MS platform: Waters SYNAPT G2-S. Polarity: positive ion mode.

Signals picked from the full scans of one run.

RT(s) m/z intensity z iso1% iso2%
672 175.131 1.3e2 - - -
672 666.817 1.3e2 - - -
676 148.087 2.8e2 - - -
676 323.124 2.1e2 - - -
676 136.022 1.8e2 - - -
676 718.827 1.5e2 - - -
676 110.009 1.5e2 - - -
676 224.208 1.3e2 - - -
680 307.150 8.9e2 - - -
680 240.235 3.7e2 - - -
680 355.280 2.5e2 - - -
680 291.157 2.2e2 - - -
680 373.220 1.5e2 - - -
680 598.836 1.3e2 - - -
680 191.128 1.1e2 - - -
684 245.115 8.1e2 - - -
684 174.127 4.4e2 - - -
684 130.065 2.4e2 - - -
684 109.076 2.3e2 - - -
684 285.204 1.7e2 - - -
684 140.987 1.5e2 - - -
684 268.850 1.3e2 - - -
688 253.141 2.1e2 - - -
688 157.080 1.5e2 - - -
688 233.010 1.3e2 - - -
688 175.018 1.2e2 - - -
692 245.102 6.2e2 - - -
692 361.147 3.0e2 - - -
692 187.094 2.6e2 - - -
692 598.824 1.6e2 - - -
692 239.088 1.4e2 - - -
692 152.022 1.4e2 - - -
692 136.048 1.4e2 - - -
692 237.108 1.1e2 - - -
695 349.037 5.2e2 - - -
695 213.110 4.3e2 - - -
695 301.161 2.5e2 - - -
695 289.124 2.1e2 - - -
695 333.094 1.7e2 - - -
695 210.194 1.7e2 - - -
695 566.889 1.6e2 - - -
695 285.072 9.0e1 - - -
698 360.242 4.1e2 - - -
698 311.257 2.2e2 - - -
698 271.150 2.0e2 - - -
698 129.015 1.0e2 - - -
702 261.129 3.9e2 - - -
702 315.176 2.7e2 - - -
702 394.871 2.5e2 - - -
702 251.162 2.4e2 - - -
702 161.096 2.3e2 - - -
702 289.148 1.9e2 - - -
702 431.192 1.9e2 - - -
702 734.805 1.9e2 - - -
702 248.872 1.8e2 - - -
702 221.153 1.7e2 - - -
702 247.163 1.6e2 - - -
702 156.012 1.5e2 - - -
702 504.843 1.5e2 - - -
705 219.137 4.0e2 - - -
705 377.119 2.4e2 - - -
705 285.128 2.1e2 - - -
705 367.150 1.9e2 - - -
705 247.166 1.9e2 - - -
705 498.901 1.2e2 - - -
710 209.190 9.1e2 - - -
710 313.085 4.8e2 - - -
710 650.849 1.8e2 - - -
710 125.071 1.7e2 - - -
710 216.126 1.6e2 - - -
710 274.872 1.3e2 - - -
712 446.889 3.4e2 - - -
712 141.092 2.5e2 - - -
712 530.846 2.0e2 - - -
712 152.118 1.9e2 - - -
712 177.113 1.7e2 - - -
712 166.112 1.5e2 - - -
712 259.116 1.4e2 - - -
712 383.126 1.3e2 - - -
716 273.093 4.1e2 - - -
716 231.147 3.9e2 - - -
716 301.072 2.9e2 - - -
716 238.226 1.9e2 - - -
716 124.923 1.6e2 - - -
716 245.136 1.5e2 - - -
716 315.135 1.4e2 - - -
716 149.106 1.0e2 - - -
719 245.116 5.1e2 - - -
719 334.064 5.0e2 - - -
719 265.251 1.9e2 - - -
719 184.023 1.7e2 - - -
722 317.122 4.4e2 - - -
722 177.091 2.0e2 - - -
722 253.145 2.0e2 - - -
722 436.854 1.5e2 - - -
727 685.203 6.7e2 - - -
727 705.128 6.3e2 1 44 53
727 235.131 2.9e2 - - -
727 175.585 1.7e2 - - -
727 336.836 1.5e2 - - -
